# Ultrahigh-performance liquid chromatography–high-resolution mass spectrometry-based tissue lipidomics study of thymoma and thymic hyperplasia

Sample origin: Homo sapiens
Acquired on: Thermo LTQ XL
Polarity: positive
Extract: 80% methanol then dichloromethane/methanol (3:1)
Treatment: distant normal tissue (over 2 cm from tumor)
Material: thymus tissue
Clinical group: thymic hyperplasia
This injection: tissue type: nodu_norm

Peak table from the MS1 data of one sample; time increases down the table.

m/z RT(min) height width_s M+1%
198.691 16.45 8.7e3 20 -
794.754 16.45 7.2e3 12 -
792.729 16.45 6.2e3 13 -
217.691 16.45 5.2e3 9 -
706.705 16.45 4.6e3 11 54
712.678 16.45 3.8e3 15 -
112.075 16.45 3.7e3 87 -
875.707 16.47 2.9e4 8 66
974.813 16.47 2.8e4 7 63
870.803 16.47 1.1e4 4 58
891.682 16.47 1.1e4 11 80
871.727 16.47 7.7e3 14 60
100.089 16.47 5.1e3 7 -
954.843 16.47 4.8e3 8 -
890.779 16.47 4.2e3 6 -
754.690 16.49 4.4e4 14 47
924.769 16.49 9.5e3 6 -
899.813 16.49 6.3e3 8 -
318.942 16.49 5.4e3 23 -
972.797 16.49 5.3e3 8 -
416.372 16.49 5.2e3 37 -
899.750 16.49 4.2e3 8 -
871.679 16.49 3.6e3 8 -
196.812 16.50 1.1e4 5 -
102.128 16.50 6.8e3 12 -
224.956 16.50 3.6e3 6 -
804.778 16.52 7.7e3 6 62
849.835 16.52 6.2e3 6 67
137.045 16.53 7.4e3 5 -
138.054 16.53 7.1e3 14 -
187.126 16.53 5.4e3 114 -
979.834 16.55 3.7e3 8 -
912.798 16.57 4.0e4 7 66
105.424 16.57 7.5e3 5 -
910.781 16.57 7.5e3 17 62
588.606 16.57 5.0e3 13 -
102.533 16.59 4.3e4 6 -
105.648 16.59 2.6e4 6 -
102.645 16.59 2.5e4 6 -
105.759 16.59 1.4e4 4 -
196.814 16.59 8.8e3 7 -
136.061 16.59 7.6e3 13 -
158.963 16.59 5.7e3 16 -
943.712 16.59 5.5e3 7 78
811.674 16.59 4.2e3 9 71
953.752 16.59 4.1e3 5 -
860.768 16.60 6.2e4 9 49
927.737 16.60 1.0e4 8 72
352.247 16.60 3.7e3 14 -
1142.363 16.62 1.9e4 6 108
798.744 16.62 6.2e3 9 -
133.104 16.62 3.7e3 5 -
799.675 16.64 6.2e3 4 -
867.684 16.64 5.7e3 5 -
1171.395 16.64 4.6e3 4 112
825.692 16.65 8.1e3 15 -
1170.394 16.65 3.6e3 5 -
196.809 16.67 2.2e4 4 -
851.708 16.67 1.7e4 6 61
898.707 16.69 3.0e4 8 72
873.698 16.69 3.0e4 6 -
930.841 16.69 1.0e4 4 -
899.826 16.70 6.6e4 5 -
900.764 16.70 5.2e4 3 43
900.841 16.70 4.8e4 7 37
847.782 16.70 2.1e4 5 -
926.782 16.70 1.9e4 4 62
926.860 16.70 1.7e4 5 49
956.859 16.70 1.2e4 8 81
856.748 16.70 9.8e3 6 -
218.320 16.70 8.9e3 5 -
873.109 16.70 6.8e3 5 140
982.876 16.70 6.6e3 7 -
211.691 16.70 5.6e3 5 -
196.727 16.70 5.3e3 10 -
893.696 16.72 3.1e4 8 -
218.195 16.72 3.1e4 6 23
283.741 16.72 2.9e4 8 -
224.699 16.72 2.0e4 7 -
899.698 16.72 1.8e4 4 46
873.622 16.72 1.5e4 6 -
794.758 16.72 1.5e4 9 -
198.694 16.72 1.4e4 9 -
224.950 16.72 1.4e4 6 42
794.748 16.72 1.4e4 12 -
872.514 16.72 1.2e4 5 133
873.632 16.72 1.1e4 5 82
899.669 16.72 1.1e4 6 -
873.926 16.72 1.1e4 7 -
872.481 16.72 1.0e4 4 158
873.090 16.72 1.0e4 5 130
221.411 16.72 9.0e3 5 -
198.700 16.72 8.1e3 7 -
221.539 16.72 6.8e3 5 -
1111.624 16.72 5.9e3 8 -
196.887 16.72 5.5e3 8 -
877.722 16.73 7.4e4 8 67
903.736 16.73 4.8e4 9 66
900.754 16.73 4.5e4 7 50
198.691 16.73 2.1e4 6 -
919.710 16.73 1.8e4 9 82
913.791 16.73 1.7e4 6 -
218.446 16.73 1.6e4 6 -
881.753 16.73 1.3e4 5 84
429.191 16.73 1.2e4 6 -
225.202 16.73 1.1e4 8 -
965.674 16.73 1.0e4 5 -
939.809 16.73 1.0e4 11 58
618.027 16.73 9.9e3 7 -
873.942 16.73 9.6e3 7 -
873.575 16.73 9.2e3 7 143
315.325 16.73 6.9e3 5 -
241.418 16.73 6.9e3 8 -
942.807 16.73 6.9e3 9 -
190.753 16.73 5.9e3 6 -
389.395 16.73 4.2e3 13 -
900.829 16.75 4.3e4 4 -
100.313 16.75 3.6e4 7 -
196.806 16.75 3.6e4 6 -
898.875 16.75 2.4e4 4 54
273.493 16.75 2.4e4 8 -
872.608 16.75 1.7e4 6 103
855.734 16.75 1.7e4 7 -
898.689 16.75 1.4e4 8 -
198.688 16.75 1.2e4 10 -
872.579 16.75 1.1e4 7 164
900.913 16.75 9.6e3 7 -
487.037 16.75 8.0e3 8 -
900.627 16.75 6.4e3 9 -
917.795 16.75 5.3e3 7 -
894.699 16.76 1.6e4 8 34
872.525 16.76 1.0e4 7 -
976.829 16.78 1.9e4 10 -
879.728 16.78 1.6e4 9 -
1142.255 16.78 5.0e3 7 -
312.016 16.78 4.7e3 12 -
218.138 16.79 7.5e3 75 -
138.054 16.79 6.1e3 13 -
137.045 16.81 6.2e3 5 -
171.185 16.81 5.3e3 9 -
103.130 16.82 3.1e4 11 -
134.986 16.82 4.6e3 5 -
187.126 16.82 4.4e3 10 -
105.759 16.82 4.2e3 4 -
318.942 16.82 3.6e3 10 -
118.122 16.82 3.6e3 11 -
102.869 16.84 3.1e4 11 -
105.648 16.84 1.4e4 8 -
955.834 16.84 9.7e3 10 -
865.721 16.84 5.7e3 6 -
766.690 16.84 5.0e3 11 -
250.971 16.84 3.8e3 6 -
102.757 16.85 5.2e4 12 -
929.752 16.85 9.3e3 8 56
105.983 16.85 8.7e3 5 -
103.122 16.85 7.3e3 11 -
839.708 16.85 5.2e3 8 63
544.455 16.85 3.9e3 10 -
912.798 16.87 2.8e4 7 58
105.872 16.87 2.1e4 7 -
144.101 16.87 7.8e3 11 -
813.694 16.87 4.8e3 8 64
158.963 16.87 4.7e3 12 -
709.513 16.87 3.9e3 10 -
116.143 16.89 5.4e4 13 -
436.341 16.89 5.4e4 10 -
940.829 16.89 1.3e4 7 77
117.138 16.89 9.3e3 14 -
141.113 16.89 5.9e3 12 -
186.043 16.89 3.6e3 9 -
324.216 16.90 7.0e4 10 -
119.089 16.90 4.3e3 8 -
272.937 16.90 3.9e3 10 -
123.091 16.90 3.7e3 8 -
186.148 16.92 3.9e3 4 -
852.792 16.95 1.8e4 12 -
850.809 16.95 1.0e4 6 -
196.810 16.97 2.9e4 4 -
900.871 16.97 2.9e4 7 68
874.641 16.97 2.7e4 7 -
956.861 16.97 2.0e4 6 -
874.536 16.97 1.5e4 8 86
103.316 16.98 6.5e4 11 -
875.856 16.98 3.5e4 8 37
273.493 16.98 3.1e4 8 -
879.807 16.98 1.5e4 12 -
874.550 16.98 1.3e4 7 129
225.453 16.98 1.3e4 7 -
875.049 16.98 1.1e4 6 -
212.195 16.98 9.7e3 8 -
874.460 16.98 9.5e3 7 -
883.771 16.98 8.3e3 8 -
218.699 17.00 4.7e4 6 -
902.863 17.00 4.0e4 5 46
874.577 17.00 2.7e4 4 130
218.950 17.00 2.3e4 6 -
225.203 17.00 2.3e4 7 -
875.908 17.00 2.0e4 5 -
849.736 17.00 2.0e4 5 -
794.746 17.00 1.7e4 9 -
875.157 17.00 1.7e4 5 144
225.706 17.00 1.5e4 8 -
218.824 17.00 1.4e4 4 -
875.118 17.00 1.2e4 7 106
874.492 17.00 1.2e4 6 -
874.470 17.00 1.1e4 7 87
221.915 17.00 1.1e4 5 -
874.453 17.00 1.0e4 4 -
198.699 17.00 8.5e3 8 -
884.775 17.00 8.2e3 6 -
222.161 17.00 5.4e3 4 -
879.737 17.01 7.5e4 10 63
902.779 17.01 5.1e4 5 43
196.804 17.01 4.4e4 4 -
283.741 17.01 3.2e4 9 -
895.711 17.01 3.0e4 9 66
875.924 17.01 2.8e4 5 -
198.688 17.01 2.5e4 5 -
921.726 17.01 1.9e4 10 61
874.523 17.01 1.8e4 4 92
618.025 17.01 1.4e4 6 -
965.661 17.01 1.4e4 6 -
869.698 17.01 1.2e4 9 -
901.946 17.01 1.1e4 4 -
928.873 17.01 1.1e4 11 -
903.752 17.01 1.0e4 10 -
190.749 17.01 9.7e3 9 -
241.418 17.01 9.5e3 5 -
1142.255 17.01 9.3e3 8 -
198.681 17.01 8.6e3 10 -
601.465 17.01 8.4e3 8 -
874.262 17.01 8.4e3 5 -
121.119 17.01 7.9e3 14 -
874.432 17.01 7.1e3 5 -
222.043 17.01 5.7e3 4 -
100.537 17.03 3.6e4 9 -
198.690 17.03 2.7e4 10 -
874.622 17.03 2.5e4 6 115
900.921 17.03 2.2e4 7 -
874.486 17.03 1.9e4 6 133
957.863 17.03 1.9e4 9 72
928.801 17.03 1.8e4 11 -
874.564 17.03 1.7e4 5 249
900.692 17.03 1.4e4 9 -
875.095 17.03 1.4e4 5 -
196.885 17.03 9.6e3 4 -
315.320 17.03 8.6e3 5 -
577.481 17.03 8.4e3 8 -
198.673 17.03 6.5e3 6 -
524.435 17.03 4.9e3 12 -
102.981 17.04 4.0e4 11 -
853.724 17.04 2.2e4 9 63
856.773 17.04 1.8e4 6 -
932.836 17.04 7.5e3 4 -
198.678 17.04 4.8e3 7 -
905.752 17.06 4.0e4 11 59
198.685 17.06 2.0e4 10 -
944.825 17.06 5.7e3 11 -
978.845 17.07 1.6e4 8 78
896.767 17.07 9.1e3 22 -
103.092 17.09 1.6e4 11 -
198.692 17.09 1.2e4 11 -
106.095 17.09 4.4e3 7 -
134.986 17.09 4.2e3 10 -
228.149 17.09 4.1e3 11 -
931.769 17.10 6.6e3 6 83
914.814 17.12 4.6e4 8 67
980.861 17.12 3.9e4 8 55
171.185 17.12 6.1e3 6 -
598.574 17.12 4.2e3 8 -
807.724 17.12 3.8e3 5 -
436.341 17.14 5.1e4 11 -
942.845 17.14 2.4e4 8 54
874.756 17.14 9.2e3 6 -
101.872 17.14 7.9e3 4 -
841.722 17.14 5.3e3 5 -
352.246 17.14 4.0e3 7 -
867.739 17.15 5.3e3 6 -
893.754 17.15 4.7e3 5 63
324.216 17.17 7.3e4 10 -
145.169 17.17 5.5e4 12 -
143.154 17.17 6.6e3 11 -
100.075 17.17 4.1e3 6 -
940.829 17.17 4.0e3 9 -
829.724 17.19 1.2e4 6 50
139.122 17.19 7.6e3 17 -
113.070 17.19 3.9e3 10 -
902.749 17.24 1.6e4 9 -
930.799 17.24 9.3e3 7 -
876.616 17.24 6.9e3 7 204
881.754 17.25 6.5e4 9 55
103.540 17.25 5.8e4 5 -
103.316 17.25 2.5e4 6 -
877.730 17.25 2.3e4 7 43
904.749 17.25 1.5e4 6 -
198.686 17.25 1.3e4 8 -
960.891 17.25 9.1e3 7 84
859.762 17.25 8.1e3 7 -
877.174 17.25 7.7e3 5 135
934.855 17.25 7.2e3 10 -
920.824 17.25 5.4e3 9 -
196.728 17.25 4.3e3 18 -
903.846 17.27 5.6e4 7 -
103.205 17.27 5.0e4 7 -
219.203 17.27 2.5e4 6 21
225.707 17.27 1.5e4 6 -
219.454 17.27 1.3e4 6 -
877.024 17.27 1.3e4 5 -
198.690 17.27 1.2e4 8 -
429.167 17.27 1.2e4 5 -
877.004 17.27 1.2e4 5 -
877.951 17.27 9.5e3 6 -
225.957 17.27 8.8e3 7 -
617.999 17.27 7.3e3 6 -
860.781 17.27 6.8e3 7 -
219.328 17.27 6.2e3 4 -
157.133 17.27 5.4e3 5 -
228.195 17.27 4.2e3 12 -
877.842 17.28 3.9e4 10 45
196.806 17.28 2.9e4 8 -
903.764 17.28 1.9e4 5 74
855.740 17.28 1.6e4 8 -
923.741 17.28 1.5e4 9 55
905.800 17.28 1.3e4 5 -
198.696 17.28 1.1e4 5 -
877.063 17.28 1.0e4 5 -
226.210 17.28 9.6e3 8 -
794.762 17.28 8.3e3 5 -
934.873 17.28 7.1e3 7 -
196.885 17.28 7.1e3 5 -
603.504 17.28 6.5e3 7 -
986.908 17.28 6.2e3 7 -
212.699 17.28 6.0e3 5 -
907.767 17.30 3.8e4 10 65
196.802 17.30 2.2e4 8 -
273.493 17.30 1.7e4 6 -
198.682 17.30 1.2e4 5 -
903.884 17.30 9.6e3 8 -
851.741 17.30 7.6e3 5 -
905.889 17.30 6.6e3 7 -
871.715 17.30 6.0e3 10 -
241.412 17.30 5.8e3 7 -
943.846 17.30 5.7e3 9 -
603.488 17.30 5.6e3 7 -
1111.633 17.30 5.0e3 8 -
885.807 17.30 3.9e3 6 -
858.788 17.31 2.0e4 6 71
897.727 17.31 1.9e4 10 60
832.773 17.31 1.4e4 6 -
930.893 17.31 1.3e4 6 44
881.824 17.31 1.2e4 8 -
577.479 17.31 9.1e3 7 59
198.692 17.31 8.9e3 7 -
122.096 17.31 6.0e3 6 -
946.839 17.31 5.1e3 12 -
1128.926 17.33 9.5e3 4 -
856.742 17.33 9.0e3 10 -
724.524 17.33 6.9e3 6 -
218.138 17.33 6.6e3 28 -
502.290 17.34 2.1e4 7 -
123.091 17.34 4.0e3 14 -
784.752 17.36 8.5e3 10 -
785.755 17.36 7.3e3 9 -
981.866 17.36 3.9e3 9 -
982.877 17.37 9.5e3 9 67
860.804 17.37 8.3e3 6 68
114.091 17.37 7.5e3 19 -
886.820 17.37 6.8e3 9 -
808.773 17.37 5.7e3 7 -
478.291 17.39 4.6e4 6 16
167.154 17.39 3.1e4 4 -
944.860 17.39 2.0e4 9 73
829.722 17.39 5.2e3 8 -
942.844 17.39 4.9e3 9 -
726.540 17.39 4.8e3 7 -
895.770 17.39 3.7e3 7 -
916.829 17.41 4.3e4 8 60
700.524 17.41 1.1e4 8 40
196.809 17.41 9.5e3 11 -
888.838 17.41 4.7e3 6 68
834.789 17.42 6.8e3 8 66
857.753 17.46 1.8e4 6 66
909.864 17.46 5.2e3 7 -
873.727 17.46 4.9e3 5 57
352.248 17.47 4.1e3 8 -
985.893 17.49 4.8e3 15 80
935.799 17.49 4.3e3 9 79
106.543 17.51 6.7e3 4 -
103.541 17.53 1.5e4 6 -
925.758 17.53 8.7e3 8 73
103.876 17.53 8.2e3 5 -
103.653 17.54 7.3e4 8 -
100.762 17.54 6.7e4 7 -
103.764 17.54 4.4e4 7 -
909.784 17.54 3.1e4 7 61
226.211 17.54 5.2e3 6 45
429.162 17.54 3.7e3 18 -
883.769 17.56 1.5e4 8 75
984.892 17.56 9.0e3 10 -
881.813 17.56 8.8e3 6 -
